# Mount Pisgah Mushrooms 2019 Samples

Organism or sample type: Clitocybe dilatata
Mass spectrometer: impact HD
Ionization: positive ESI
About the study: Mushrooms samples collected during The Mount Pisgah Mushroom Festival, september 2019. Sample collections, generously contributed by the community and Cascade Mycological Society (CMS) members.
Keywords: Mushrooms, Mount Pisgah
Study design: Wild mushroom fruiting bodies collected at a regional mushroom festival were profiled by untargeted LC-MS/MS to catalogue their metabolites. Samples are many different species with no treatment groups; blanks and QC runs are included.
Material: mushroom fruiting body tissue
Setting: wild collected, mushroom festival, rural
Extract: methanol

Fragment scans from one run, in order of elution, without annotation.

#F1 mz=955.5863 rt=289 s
216.0455|3.6
263.2228|3.1
306.2676|4.4
337.2639|66.9
338.2673|15.5
339.2704|2.0
417.2339|3.6
460.2778|23.2
461.2807|5.9
478.2888|100.0
479.2921|27.3
480.2945|4.1

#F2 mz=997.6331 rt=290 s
104.0794|2.0
184.0534|72.2
185.0567|5.6
337.2639|8.0
473.1939|3.6
478.2895|10.9
479.2934|2.7
502.3260|3.5
520.3369|100.0
521.3406|28.8
522.2537|6.8
522.3437|5.7

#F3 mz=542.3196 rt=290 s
86.0667|4.1
104.0789|14.4
105.0822|2.4
120.0540|2.6
146.9583|24.3
337.2644|18.5
338.2685|5.1
473.1938|5.3
483.2446|100.0
484.2491|25.6
485.2491|4.5
521.3739|2.3
542.3182|26.0

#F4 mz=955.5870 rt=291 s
104.0790|28.9
184.0548|22.7
263.2238|5.7
306.2651|5.1
337.2643|100.0
338.2682|25.5
339.2710|3.3
417.2310|3.9
460.2778|20.3
461.2838|5.2
478.2885|79.2
479.2920|20.3
483.2448|11.7
502.3275|6.4
520.3376|82.4
521.3416|24.5
522.3473|5.7
539.8152|3.7
542.3198|29.7
543.3243|10.1
798.9758|3.3
799.4866|4.1

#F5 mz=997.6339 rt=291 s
104.0791|10.2
184.0536|18.8
502.3264|4.6
520.3373|100.0
521.3406|28.8
522.3436|5.2

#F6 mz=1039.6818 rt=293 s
104.0789|13.7
184.0534|23.5
483.2457|2.1
502.3262|5.5
520.3369|100.0
521.3394|29.4
522.3418|5.3
542.3207|5.9
1039.6797|10.1

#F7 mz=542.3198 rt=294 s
86.0661|4.6
104.0792|32.9
105.0820|2.6
146.9586|20.4
184.0549|2.2
337.2645|14.6
338.2670|3.8
439.2153|2.6
483.2443|100.0
484.2482|27.7
485.2512|4.7
502.3259|2.3
542.3203|14.3

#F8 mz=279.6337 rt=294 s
81.0378|8.4
86.0674|8.9
91.0246|7.3
95.0563|18.2
104.0789|34.5
105.0412|8.2
107.0576|9.5
111.0179|7.3
112.9635|26.3
124.9735|23.0
130.9765|13.3
136.9093|9.9
137.0360|71.8
154.9205|9.1
162.9243|10.0
180.9364|14.3
184.0537|100.0
185.0547|10.2
198.9487|14.7
210.9490|12.3
228.9625|9.4
240.0836|12.2

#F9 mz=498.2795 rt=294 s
88.0092|7.8
98.9572|5.9
106.0235|3.6
130.0254|7.4
147.0537|8.6
149.1073|5.5
154.9878|10.6
173.0005|8.9
184.0541|70.6
185.0582|6.5
211.1328|3.5
239.2204|3.9
313.2625|100.0
314.2664|25.2
326.2596|12.0
335.1760|4.9
337.2649|5.1
394.3109|3.9
439.2164|4.3
457.2284|16.0
495.3043|34.0
496.3065|20.2

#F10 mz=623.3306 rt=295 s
103.0223|9.1
120.0393|3.7
171.0555|3.7
189.0675|100.0
190.0704|9.2
337.2632|10.8
338.2677|2.7
477.9856|2.0
540.0034|5.5

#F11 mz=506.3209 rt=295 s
72.0490|39.0
73.0524|3.9
81.0395|2.6
90.0619|3.8
95.0563|5.2
104.0788|2.8
109.0730|4.0
119.0581|2.2
121.0743|2.5
133.0767|3.6
140.0427|4.6
170.0371|14.0
175.1295|2.7
183.0539|2.2
184.0535|18.4
244.0766|4.3
301.2030|2.2
337.2631|100.0
338.2667|25.2
339.2707|3.9
504.3026|3.1
506.3211|4.5

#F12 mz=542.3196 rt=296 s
86.0658|6.0
95.0588|2.5
104.0794|29.4
105.0835|2.3
110.0317|2.9
146.9584|21.1
184.0536|3.6
337.2637|16.2
338.2670|2.2
439.2196|2.3
457.2367|2.4
483.2432|100.0
484.2471|29.3
485.2543|6.7
542.3170|15.0

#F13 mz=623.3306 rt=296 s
103.0225|8.6
120.0395|3.7
171.0552|4.6
189.0671|100.0
190.0708|8.5
289.9312|2.4
331.9431|4.7
337.2632|13.0
338.2660|2.7
351.9514|2.1
393.9630|7.2
413.9694|4.2
415.9699|3.8
455.9822|6.1
457.9795|2.2
475.9895|8.2
477.9829|13.5
540.0024|36.8
541.0054|4.6
558.0154|12.6

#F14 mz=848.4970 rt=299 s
184.0537|6.3
321.1321|4.7
332.1006|7.0
337.2666|4.0
338.2646|1.5
389.2699|6.8
390.2767|2.8
391.2408|6.2
392.2411|1.6
435.2069|5.5
451.3123|1.6
454.2883|1.5
478.3223|4.7
479.3204|3.2
483.2934|1.9
489.3505|1.7
520.3420|1.6
611.4658|1.8
701.4202|2.7
845.4944|1.6
846.4865|1.6
848.4972|100.0

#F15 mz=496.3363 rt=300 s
86.0667|4.2
104.0792|24.8
124.9746|6.0
184.0533|100.0
185.0565|6.2
258.0955|2.3
313.2625|4.9
337.2642|5.2
478.3241|4.3
496.3358|16.4

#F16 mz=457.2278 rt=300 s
79.0227|4.0
81.0392|9.0
95.0564|12.5
97.0734|4.6
107.0576|4.1
109.0730|7.4
120.9401|19.0
121.0747|4.5
123.0905|6.4
133.0766|3.7
135.0913|3.5
136.9061|3.4
137.1074|3.6
147.0921|3.8
194.9834|9.5
263.2234|4.7
313.2640|3.9
337.2631|100.0
338.2657|24.4
339.2681|6.4
359.2473|9.0
457.2266|18.8

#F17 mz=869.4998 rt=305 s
95.0561|3.0
98.9561|5.4
109.0736|2.8
123.0913|3.1
135.0921|2.3
149.1099|2.5
151.1254|3.5
154.9878|49.0
155.9913|2.1
163.1264|2.7
165.1417|2.8
172.9997|13.4
245.2105|19.2
246.2141|4.0
263.2229|59.7
264.2260|12.0
337.2637|100.0
338.2675|24.6
339.2693|3.0
417.2339|13.5
418.2369|3.2
419.2436|2.3

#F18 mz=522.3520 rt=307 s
86.0662|4.3
104.0792|23.1
124.9744|5.4
184.0533|100.0
185.0562|6.6
258.0954|2.4
339.2791|3.5
433.2863|9.5
434.2900|2.6
504.3409|4.2
520.3485|2.8
522.3523|15.8

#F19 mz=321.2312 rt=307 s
69.0382|3.0
95.0562|4.1
107.0578|5.0
109.0376|12.2
109.0745|6.1
123.0548|41.4
124.0596|2.8
135.0553|9.5
137.0714|4.5
139.0865|2.9
145.0797|3.9
149.0736|3.8
159.0913|2.4
165.1055|3.7
179.1225|100.0
180.1262|12.1
193.1400|5.2
247.1535|3.0
265.1666|23.1
266.1679|5.0
303.2155|2.2
321.2310|30.2

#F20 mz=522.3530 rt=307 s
86.0664|5.1
104.0792|25.4
124.9744|6.7
184.0534|100.0
185.0559|6.6
258.0956|2.1
339.2788|2.9
433.2873|6.0
504.3397|3.3
520.3373|3.3
522.3522|10.2

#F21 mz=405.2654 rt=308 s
81.0403|5.3
83.0299|5.2
84.0136|16.9
95.0558|8.0
101.0428|5.9
109.0731|5.1
119.0611|3.9
126.0143|42.0
127.0216|56.8
129.0405|16.9
130.0253|100.0
147.0530|16.0
161.1116|3.7
207.0812|19.6
263.2203|5.8
277.1377|10.3
301.2004|9.4
303.2207|4.0
317.1968|21.9
360.2055|12.7
389.2728|8.2
405.2628|68.5

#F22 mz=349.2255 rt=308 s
95.0566|1.6
96.0608|1.3
107.0218|1.5
121.0757|2.7
123.0527|1.2
135.0922|1.4
145.0772|1.8
154.1022|1.5
165.0791|1.3
179.1233|1.3
203.0870|1.3
207.0816|2.0
235.1137|2.4
249.1322|2.6
309.1689|1.6
333.1528|1.6
347.2024|1.3
347.2671|5.0
349.2250|100.0

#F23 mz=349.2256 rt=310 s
81.0402|5.9
83.0542|5.9
107.0577|7.3
161.0768|6.2
165.0303|8.4
165.1073|6.4
166.0379|6.8
208.1152|6.5
235.1595|6.1
349.2264|100.0

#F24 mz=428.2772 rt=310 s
73.9926|7.8
81.0387|3.7
86.0668|10.3
102.0098|14.2
102.0274|6.7
120.0546|7.6
132.0770|10.9
148.0194|22.0
149.0037|25.6
149.1109|3.2
161.1106|3.5
166.0316|48.1
166.0662|4.9
179.1221|4.1
277.2013|9.1
313.2644|4.0
318.2692|14.4
319.2690|5.0
351.1748|4.4
364.2755|100.0
365.2798|21.8
366.2793|3.6

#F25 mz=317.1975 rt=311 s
97.0720|6.7
109.0751|12.7
110.9483|5.2
123.0891|6.0
135.0605|4.7
135.0931|4.6
171.9917|4.8
179.1234|6.1
206.0332|5.0
237.0618|6.4
238.0984|5.0
317.1985|100.0

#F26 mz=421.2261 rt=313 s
141.0644|4.6
146.9583|47.9
164.9702|3.9
203.0271|10.7
221.0376|34.4
222.0419|3.3
321.1325|72.1
322.1356|8.6
323.1345|2.1
421.2259|100.0

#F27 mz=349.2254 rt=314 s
93.0422|3.2
159.0565|5.1
184.0528|5.7
246.1665|3.3
247.0539|2.9
349.2249|100.0

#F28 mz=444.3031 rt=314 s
81.0390|12.0
98.9557|6.9
101.0677|13.0
119.0585|7.9
120.0543|100.0
121.0615|6.0
133.0767|8.5
135.0914|9.3
149.0392|7.7
151.0882|12.3
152.0089|6.1
166.0661|56.2
179.1205|10.7
183.0535|9.5
184.0544|10.7
199.0541|33.4
277.2021|15.1
299.1463|8.9
317.1978|37.0
369.1893|6.8
383.2790|6.1
442.3182|6.7

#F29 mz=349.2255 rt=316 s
97.0359|1.4
119.0606|2.1
130.9782|1.4
133.0747|1.8
135.0558|1.4
145.0781|4.8
147.0927|1.7
149.1094|1.4
159.0968|2.4
195.0794|1.5
209.0946|2.2
235.1139|2.2
265.1260|1.6
305.2124|1.4
349.2249|100.0

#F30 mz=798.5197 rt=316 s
120.0540|15.4
144.0411|5.9
180.0819|44.4
181.0840|5.6
206.0615|5.4
228.0852|37.7
229.0860|5.9
246.0968|10.3
256.0817|32.2
257.0842|4.3
264.1086|15.3
274.0941|5.5
288.1089|27.0
292.1051|6.3
306.1209|43.1
307.1257|6.7
324.1331|100.0
325.1360|20.2
349.2269|4.3
421.3378|7.1
433.2242|4.2
435.2772|6.0

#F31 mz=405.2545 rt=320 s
102.0108|10.3
120.0541|11.4
126.0141|14.7
127.0211|14.7
148.0186|8.1
180.0835|8.9
223.0452|12.9
228.0882|10.0
277.2021|10.1
292.2513|10.1
299.0446|7.8
301.1297|7.8
319.2125|13.3
340.2717|15.9
341.1973|100.0
341.2735|8.6
342.2011|24.7
373.2227|19.9
374.2287|10.6
387.2423|7.9
389.2788|20.7
405.2545|38.3

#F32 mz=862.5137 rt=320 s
286.0925|0.9
309.0651|0.7
346.1167|5.9
347.1218|0.8
641.4028|0.8
862.5130|100.0

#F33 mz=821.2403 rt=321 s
180.0809|14.3
228.0853|33.8
256.0839|22.7
288.1127|20.6
291.0505|14.0
309.0641|100.0
310.0656|38.2
319.2115|13.1
324.1331|27.6
337.2633|20.0
341.1962|13.9
421.3418|41.9
422.3404|14.7
521.2924|12.7
523.3100|15.9
525.3256|23.3
526.3167|30.0
703.1931|54.0
704.1943|25.9
818.4874|34.3
819.5006|19.7
821.2423|97.9

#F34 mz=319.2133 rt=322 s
72.0126|4.9
109.0364|4.8
110.9479|4.5
121.0384|4.1
123.0540|5.3
128.9589|3.7
135.0555|53.2
138.9820|4.9
147.0935|5.2
149.0718|7.3
159.0961|5.5
161.0786|4.1
165.0867|4.5
175.0932|4.6
177.1055|16.0
179.0488|6.0
179.1232|5.4
189.1104|3.9
223.0461|3.9
259.0720|4.6
265.1647|4.1
319.2130|100.0

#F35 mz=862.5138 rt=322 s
184.0529|1.6
202.0645|0.8
284.1152|0.8
286.0944|1.9
333.2378|0.6
341.1957|0.5
346.1168|7.2
347.1213|1.2
405.2524|3.0
406.2580|1.2
465.2926|0.6
489.3519|0.6
504.3384|1.8
505.3370|0.7
526.3229|0.7
567.3388|0.6
569.3510|0.6
641.4037|0.7
860.5444|1.0
862.5136|100.0

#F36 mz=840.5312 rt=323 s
180.0823|27.3
184.0535|13.6
206.0627|19.3
213.1477|17.5
228.0863|100.0
229.0885|17.1
246.0993|14.0
256.0825|62.3
264.1080|20.9
288.1096|59.3
306.1220|68.5
324.1310|63.4
405.2533|58.3
406.2555|15.3
421.3385|51.7
422.3444|16.1
439.3512|48.7
440.3536|19.8
504.3428|16.3
526.3225|26.1
542.3150|32.3
838.5359|17.5

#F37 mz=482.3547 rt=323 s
68.0164|2.1
72.0129|5.3
81.0395|3.9
86.0301|29.4
95.0570|2.6
113.0440|4.4
114.0283|86.6
115.0322|4.0
131.0566|100.0
132.0594|6.3
157.0755|3.2
220.1128|4.7
341.2962|3.2
393.3040|28.8
394.3050|7.0

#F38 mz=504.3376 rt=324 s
105.0445|4.7
121.0738|4.3
136.0157|9.4
178.9582|3.9
184.0534|13.0
196.0868|8.2
199.1297|4.1
205.1466|3.6
209.0586|3.7
242.0936|14.9
290.1991|3.4
293.1367|3.4
316.1790|3.6
330.1962|3.5
367.3117|4.9
372.2443|3.8
443.2865|4.1
457.3059|7.4
463.3054|3.4
465.2970|3.7
502.3572|19.0
504.3370|100.0

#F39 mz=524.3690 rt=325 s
86.0668|3.4
104.0790|26.4
124.9741|3.8
184.0532|100.0
185.0569|7.6
258.0942|3.4
341.2957|2.7
506.3595|4.9
524.3690|16.8

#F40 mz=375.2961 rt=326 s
95.0566|9.9
157.0790|36.3
183.0962|12.5
194.0882|9.7
195.0972|33.3
196.1024|12.6
197.1128|10.4
208.1064|13.3
209.1153|27.3
210.1207|12.1
211.1281|20.8
221.1156|12.2
222.1211|10.1
223.1299|25.0
234.1245|9.7
235.1327|44.0
236.1354|14.3
249.1485|67.3
250.1541|65.7
251.1615|43.9
305.2154|11.6
375.2959|100.0

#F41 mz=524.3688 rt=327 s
86.0673|7.2
87.0708|2.3
98.9520|2.2
104.0797|30.4
105.0824|4.1
123.0913|2.4
124.9742|4.5
130.0255|9.0
147.0537|11.4
173.0008|2.3
184.0538|100.0
185.0570|11.5
197.0836|3.0
258.0957|2.7
263.2234|3.2
337.2632|9.1
338.2614|2.1
341.2992|4.3
506.3589|3.2
521.3448|6.9
522.3439|4.4
524.3696|13.8

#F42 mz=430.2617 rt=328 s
98.9557|9.0
105.0398|9.3
107.0567|7.6
108.9760|17.6
119.0577|6.7
123.0893|6.8
136.0234|16.1
137.0717|5.9
149.1120|7.3
154.0354|32.6
185.1146|6.1
299.1867|26.6
317.1872|6.7
333.2302|6.0
341.2083|55.2
342.2198|13.3
344.2472|100.0
345.2471|30.7
357.2002|9.5
385.2016|86.4
386.2054|23.3
430.2594|70.6

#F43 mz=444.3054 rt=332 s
81.0403|4.3
91.0253|4.5
95.0565|5.6
109.0729|2.9
119.0231|13.1
119.0588|2.6
123.0184|14.3
135.0924|2.6
136.0516|100.0
137.0545|9.4
147.0212|9.2
159.0529|3.1
165.0332|68.9
166.0373|7.2
182.0612|33.5
183.0641|4.0

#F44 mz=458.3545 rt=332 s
72.0119|3.3
86.0302|20.4
95.0564|5.9
113.0429|4.0
114.0283|71.2
115.0302|3.7
120.9398|2.7
131.0567|100.0
132.0606|3.6
157.0751|3.1
194.9852|2.4
220.1116|9.2
269.1656|7.6
270.1689|2.4
296.1809|2.3
337.2652|6.5
338.2651|2.3
369.3029|26.6
370.3066|3.1
438.3346|5.8
439.3320|2.3
456.3433|3.4

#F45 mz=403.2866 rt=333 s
91.0267|3.6
95.0035|3.5
105.0392|3.9
122.0776|3.2
163.0610|4.4
219.1283|10.3
223.1289|3.3
292.1646|4.9
315.2160|6.2
343.2078|3.2
360.2805|3.9
387.2443|5.2
401.2766|3.0
403.2857|100.0

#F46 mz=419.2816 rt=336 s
81.0393|5.0
95.0563|5.9
98.9560|11.2
105.0372|7.7
107.0583|3.9
109.0745|4.8
123.0928|6.3
126.0141|56.3
127.0218|65.8
154.9874|10.7
224.0388|5.6
251.1496|5.5
263.2263|5.4
315.2166|17.3
316.2256|48.6
317.2255|9.4
318.2335|5.6
333.2313|11.4
360.2773|29.7
401.2628|6.0
417.2711|4.6
419.2815|100.0

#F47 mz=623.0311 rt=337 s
245.9231|3.8
289.9315|4.4
311.9354|4.9
331.9489|6.9
351.9492|7.6
353.9449|5.2
393.9646|17.8
395.9588|3.7
413.9688|8.9
415.9669|10.3
455.9816|10.8
457.9753|6.4
475.9897|14.8
477.9841|27.9
478.9799|4.5
540.0046|80.6
541.0057|9.3
558.0131|23.8
559.0129|3.8
623.0320|100.0

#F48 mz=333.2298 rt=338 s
91.0244|7.1
95.0540|3.0
135.0564|10.3
137.0707|3.1
158.0958|2.4
177.1041|3.6
317.1593|2.7
333.2287|100.0

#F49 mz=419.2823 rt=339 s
81.0393|8.6
95.0557|12.0
105.0376|8.6
107.0571|7.5
121.0743|6.2
123.0901|9.2
125.0706|6.1
127.0231|21.0
130.0248|10.7
136.0509|12.7
149.1087|5.8
154.9882|16.0
156.9900|11.1
162.0533|7.0
185.0616|7.0
205.1146|12.0
315.2179|7.9
316.2227|7.1
317.2319|7.1
333.2291|25.2
360.2775|17.2
419.2813|100.0

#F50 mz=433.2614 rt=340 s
95.0055|17.9
98.9551|20.1
149.0450|17.4
150.0540|75.9
154.9871|27.5
163.0615|22.9
177.0421|55.2
177.0789|22.1
233.1462|21.9
234.1277|14.3
247.1139|13.9
261.1439|20.5
262.1272|31.1
263.2214|18.7
279.1537|62.7
290.1259|39.1
291.1548|15.3
305.1712|20.4
331.2133|81.2
333.1659|18.6
337.2647|51.7
433.2623|100.0

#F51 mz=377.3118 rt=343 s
81.0395|10.0
107.0574|9.3
142.0544|7.7
149.1091|9.4
157.0785|100.0
158.0822|13.0
159.0939|46.3
171.0967|10.3
183.0970|11.3
197.1138|8.3
209.1125|8.9
211.1308|9.6
235.1319|8.4
237.1478|10.8
249.1481|12.3
250.1560|10.7
251.1637|19.9
252.1711|14.2
253.1787|11.9
357.2306|9.1
375.2957|14.3
377.3112|55.8

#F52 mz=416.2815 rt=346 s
108.9731|18.6
109.9784|1.6
112.0102|4.5
136.0233|14.2
154.0357|29.5
246.1354|1.7
285.2032|2.1
327.2294|15.1
328.2310|3.8
330.2658|76.3
331.2706|17.7
343.2248|1.7
370.2794|2.0
371.2216|54.2
372.2242|10.1
373.2290|1.8
388.2832|1.6
416.2811|100.0

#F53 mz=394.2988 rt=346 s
72.0124|89.7
73.0158|3.6
81.0391|8.5
95.0564|12.0
104.0542|100.0
105.0571|3.7
107.0571|4.8
109.0740|4.8
123.0912|3.8
132.0518|55.6
133.0541|4.0
133.0758|2.5
135.0914|4.5
147.0930|3.5
189.1416|2.7
223.1286|2.6
235.1347|3.3
249.1472|6.7
250.1529|3.4
263.2201|3.5
305.2464|3.3
375.2988|2.9

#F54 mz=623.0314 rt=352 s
287.9341|4.0
289.9338|4.1
331.9445|7.6
351.9521|7.1
353.9455|4.0
393.9645|16.5
413.9754|7.3
415.9662|9.6
455.9836|16.7
457.9806|4.0
475.9877|19.7
477.9857|32.2
540.0043|82.2
541.0082|8.5
558.0139|30.6
623.0317|100.0

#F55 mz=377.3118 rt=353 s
81.0389|4.1
93.0403|4.9
107.0580|9.5
118.0596|4.3
135.0919|5.6
142.0539|10.9
149.1085|12.6
155.0631|4.8
157.0789|100.0
158.0820|18.0
159.0948|61.4
160.0984|9.4
163.1227|3.8
171.0960|11.4
197.1135|8.4
209.1141|3.6
211.1302|5.6
225.1473|4.9
237.1462|4.6
251.1630|5.8
252.1711|4.9
377.3120|64.4

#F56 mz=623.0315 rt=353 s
329.9474|3.6
331.9432|10.8
351.9528|7.2
393.9637|16.8
413.9703|10.8
415.9672|11.3
455.9842|12.7
457.9780|3.8
475.9887|13.8
477.9852|28.0
478.9855|4.9
540.0039|76.6
541.0034|8.1
558.0140|24.2
623.0322|100.0

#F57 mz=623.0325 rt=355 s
289.9294|4.3
290.9119|4.2
331.9420|7.6
351.9521|6.7
393.9624|17.3
413.9713|11.4
415.9663|11.9
455.9825|13.7
475.9897|20.2
477.9849|25.5
540.0032|82.1
541.0095|8.2
558.0142|24.6
623.0328|100.0

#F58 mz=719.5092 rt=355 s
123.0929|2.2
176.0469|2.7
184.0487|4.9
263.2241|2.3
296.1188|2.2
303.2150|2.5
333.2321|6.6
335.2397|2.4
367.2332|4.9
394.3027|2.4
411.2303|2.1
575.5059|13.3
576.5026|7.0
599.4965|3.9
601.5200|3.1
621.4887|6.4
622.4885|2.1
624.5063|2.1
659.4764|2.2
716.4811|2.9
717.4481|10.9
719.5090|100.0

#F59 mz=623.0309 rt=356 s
289.9289|3.5
331.9435|6.8
351.9529|5.2
353.9478|4.2
393.9650|15.2
395.9613|4.0
413.9710|9.8
415.9634|8.4
455.9825|13.7
457.9756|4.5
475.9904|15.4
477.9847|29.4
540.0046|75.3
541.0069|7.2
558.0153|23.0
623.0310|100.0

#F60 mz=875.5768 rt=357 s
184.0531|27.4
185.0579|4.3
186.0573|1.5
365.0992|1.7
373.1909|1.6
421.2635|1.6
449.2994|8.2
450.3043|2.7
477.2835|1.7
509.3159|2.5
519.3553|1.6
575.4985|1.5
671.4894|13.4
672.4866|5.4
773.5341|42.4
774.5372|16.2
775.5402|7.8
871.6985|1.6
872.7072|2.2
873.5604|2.3
873.7106|1.9
875.5771|100.0

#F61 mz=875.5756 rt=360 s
184.0527|7.9
337.1963|4.3
449.2990|2.7
450.2939|7.5
451.3130|100.0
452.3156|22.1
469.3264|2.9
671.4891|3.3
773.5327|11.4
774.5355|6.2
875.5756|29.0

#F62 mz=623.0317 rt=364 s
289.9314|4.5
331.9450|4.7
351.9522|6.6
393.9646|12.7
413.9720|10.5
415.9669|8.4
416.9571|4.1
455.9828|15.3
457.9805|4.3
475.9920|14.2
477.9851|30.9
478.9864|4.5
540.0036|77.9
541.0039|7.7
558.0154|26.0
559.0166|3.6
623.0320|100.0

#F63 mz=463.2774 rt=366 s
339.1826|1.1
355.2146|51.1
356.2168|9.7
357.2235|1.9
442.3008|3.7
443.3089|2.2
460.3138|6.6
461.3196|3.1
463.2765|100.0
